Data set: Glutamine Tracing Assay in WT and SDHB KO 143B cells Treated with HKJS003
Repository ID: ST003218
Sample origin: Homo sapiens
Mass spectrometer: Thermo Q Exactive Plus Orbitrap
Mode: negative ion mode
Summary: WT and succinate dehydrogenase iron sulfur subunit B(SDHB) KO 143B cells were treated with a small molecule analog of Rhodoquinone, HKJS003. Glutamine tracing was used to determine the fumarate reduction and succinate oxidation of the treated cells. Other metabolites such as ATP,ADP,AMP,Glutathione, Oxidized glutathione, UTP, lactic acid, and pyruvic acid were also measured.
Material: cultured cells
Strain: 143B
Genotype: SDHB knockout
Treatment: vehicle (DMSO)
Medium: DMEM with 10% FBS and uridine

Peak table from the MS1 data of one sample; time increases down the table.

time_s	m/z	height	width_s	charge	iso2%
135	604.327	7.4e4	11	1	-
135	461.268	5.7e4	10	1	-
136	435.252	4.1e5	11	1	-
136	396.087	3.4e5	7	1	-
136	193.048	1.7e5	9	-	-
136	433.017	8.1e4	7	1	-
136	144.110	7.3e4	79	-	-
136	580.327	5.1e4	12	1	-
136	570.379	2.9e5	10	1	-
136	540.331	2.3e5	10	-	-
136	494.326	1.9e5	9	1	-
136	570.344	6.2e4	10	-	-
138	114.037	1.3e5	9	-	-
138	214.073	1.1e5	12	-	-
138	834.623	9.5e4	30	-	-
138	744.555	7.7e4	22	-	-
138	240.089	7.5e4	4	-	-
138	251.105	7.1e4	4	-	-
138	544.354	6.9e4	10	-	-
138	266.116	5.1e4	19	-	-
138	277.018	1.5e5	7	1	-
138	569.366	8.6e4	12	-	-
138	421.273	7.2e4	13	-	-
138	418.069	6.2e4	16	-	-
138	480.346	5.2e4	9	-	-
139	289.088	2.0e5	12	1	-
139	395.257	1.8e5	11	-	-
139	141.091	9.9e4	76	-	-
139	173.118	5.9e4	58	-	-
139	381.205	5.5e4	16	-	-
139	874.619	5.3e4	22	-	-
139	554.311	1.6e5	9	-	-
139	351.034	7.6e4	8	-	-
139	541.335	7.1e4	12	-	-
139	407.221	6.7e4	12	1	-
139	526.352	5.5e4	10	1	-
140	307.113	3.2e5	7	1	-
140	187.006	2.8e5	9	-	-
140	298.275	9.2e4	12	-	-
140	169.086	6.0e4	52	-	-
140	130.094	5.7e4	82	-	-
142	242.176	2.1e5	7	1	-
142	528.295	8.8e4	9	1	15
143	188.035	1.1e5	7	-	-
145	873.671	5.7e4	20	-	-
145	188.057	5.7e4	6	-	-
145	341.281	7.2e4	7	1	-
148	255.114	2.1e5	6	1	-
148	207.012	1.9e5	10	-	-
148	91.039	5.0e4	10	-	-
149	182.045	1.4e5	7	-	-
149	145.086	6.4e4	76	-	-
151	213.963	1.2e5	9	-	-
151	117.019	7.4e4	7	-	-
151	113.060	7.0e4	191	-	-
151	262.579	6.8e4	4	-	-
151	215.093	6.7e4	16	-	-
151	229.156	6.1e4	4	-	-
151	155.071	6.0e4	35	-	-
151	107.049	5.9e4	13	-	-
151	289.120	7.7e4	5	-	-
151	378.242	5.3e4	4	-	-
151	309.102	5.1e4	4	1	-
151	255.247	5.1e4	148	-	-
152	180.033	9.1e4	10	-	-
152	178.902	7.7e4	38	-	-
152	180.077	6.1e4	29	-	-
152	193.073	5.9e4	20	-	-
152	180.989	5.6e4	50	-	-
152	92.032	5.1e4	23	-	-
152	190.062	5.0e4	10	-	-
152	513.155	5.3e4	13	1	-
154	140.071	5.7e4	23	-	-
154	148.062	5.6e4	25	-	-
154	143.915	5.1e4	22	-	-
155	172.991	5.4e4	12	-	-
156	76.003	2.1e5	23	-	-
156	227.105	5.3e4	22	-	-
157	237.089	9.7e4	22	1	-
157	251.105	6.0e4	22	-	-
158	94.003	1.8e5	22	-	-
158	117.020	1.4e5	10	-	-
158	211.073	1.2e5	20	-	-
158	169.051	9.0e4	42	-	-
158	117.928	8.7e4	58	-	-
158	143.035	7.7e4	20	-	-
158	137.046	7.5e4	32	-	-
158	108.032	6.7e4	25	-	-
158	217.073	6.2e4	12	-	-
158	172.051	5.9e4	12	-	-
158	126.019	5.7e4	51	-	-
158	197.083	5.7e4	19	-	-
158	154.061	5.6e4	12	-	-
158	218.104	5.4e4	12	-	-
158	149.054	5.1e4	15	-	-
159	185.046	7.6e4	29	-	-
159	199.073	7.5e4	23	-	-
159	172.070	6.6e4	15	-	-
159	117.045	6.4e4	16	-	-
159	179.057	6.4e4	34	-	-
159	158.054	6.1e4	28	-	-
159	115.029	5.9e4	28	-	-
159	170.046	5.9e4	31	-	-
159	94.992	5.6e4	28	-	-
159	147.055	5.3e4	18	-	-
161	150.001	9.0e4	25	-	-
162	192.066	3.9e5	31	-	-
164	76.987	9.1e4	25	-	-
164	131.070	8.1e4	69	-	-
164	99.044	6.0e4	31	-	-
164	100.998	5.9e4	12	-	-
164	124.039	5.4e4	10	-	-
164	91.039	5.4e4	48	-	-
165	371.060	1.9e5	13	-	-
167	117.020	1.0e5	9	-	-
167	104.024	8.3e4	12	-	-
167	84.027	7.6e4	25	-	-
167	149.035	6.0e4	22	-	-
167	131.043	5.2e4	42	-	-
168	203.057	6.8e4	22	-	-
168	132.039	6.5e4	20	-	-
168	96.044	6.1e4	16	-	-
168	201.089	5.7e4	28	-	-
168	95.060	5.5e4	28	-	-
172	220.065	1.2e5	25	-	-
174	241.073	8.6e4	22	-	-
174	159.102	6.3e4	39	-	-
177	117.019	7.7e4	12	-	-
177	188.986	5.4e4	6	-	-
178	158.081	5.7e4	19	-	-
180	188.092	1.6e5	35	-	-
180	209.045	1.1e5	26	-	-
181	552.297	5.8e4	134	-	-
183	332.174	1.0e5	36	-	-
183	117.020	8.3e4	7	-	-
183	100.998	6.9e4	10	-	-
183	122.071	6.9e4	35	-	-
184	137.037	5.3e4	16	-	-
186	111.044	5.2e4	31	-	-
187	172.040	9.5e4	26	-	-
187	192.049	5.7e4	28	-	-
189	99.044	5.8e4	41	-	-
189	200.173	5.6e4	79	-	-
190	76.003	3.1e5	7	-	-
190	94.003	2.1e5	7	-	-
190	76.987	1.2e5	7	-	-
190	104.024	9.2e4	7	-	-
190	148.062	7.5e4	7	-	-
190	143.035	7.1e4	9	-	-
190	97.003	7.0e4	10	-	-
190	84.019	6.7e4	15	-	-
190	109.003	6.4e4	6	-	-
190	170.046	6.1e4	6	-	-
190	94.040	6.0e4	9	-	-
190	203.057	5.7e4	22	-	-
190	182.046	5.6e4	7	-	-
190	187.073	5.2e4	9	-	-
191	178.050	3.4e5	26	-	-
191	117.019	1.2e5	6	-	-
191	187.097	6.0e4	57	-	-
191	217.073	5.6e4	6	-	-
191	155.045	5.5e4	39	-	-
191	95.060	5.1e4	15	-	-
193	135.011	1.4e5	22	-	-
194	192.060	9.8e4	31	-	-
198	352.041	5.4e4	14	-	-
199	125.035	3.7e5	50	-	-
199	241.083	2.0e5	19	-	-
199	176.020	1.6e5	13	-	-
199	236.096	1.3e5	148	-	-
199	142.050	8.8e4	36	-	-
199	169.123	7.0e4	31	-	-
199	133.065	7.0e4	93	-	-
199	158.081	6.0e4	23	-	-
199	204.913	5.5e4	7	-	-
199	304.079	5.4e4	12	-	-
199	375.031	8.1e4	13	1	-
200	117.019	1.3e5	9	-	-
200	98.060	7.8e4	22	-	-
200	144.019	5.1e4	6	-	-
202	137.046	7.8e4	6	-	-
202	126.055	6.2e4	84	-	-
202	79.029	6.2e4	19	-	-
202	197.083	6.0e4	20	-	-
202	187.073	6.0e4	13	-	-
202	137.966	5.7e4	50	-	-
202	119.048	5.0e4	9	-	-
203	176.038	3.4e5	23	-	-
203	177.041	1.1e5	44	-	-
203	139.975	8.1e4	275	-	-
203	134.048	7.4e4	84	-	-
203	137.082	5.6e4	13	-	-
205	219.175	5.1e4	22	-	-
206	165.077	3.5e5	25	-	-
206	100.998	7.2e4	22	-	-
206	72.992	5.9e4	16	-	-
209	189.041	6.2e4	17	-	-
209	106.044	5.3e4	6	-	-
210	238.108	1.3e5	52	-	-
210	252.088	9.8e4	20	-	-
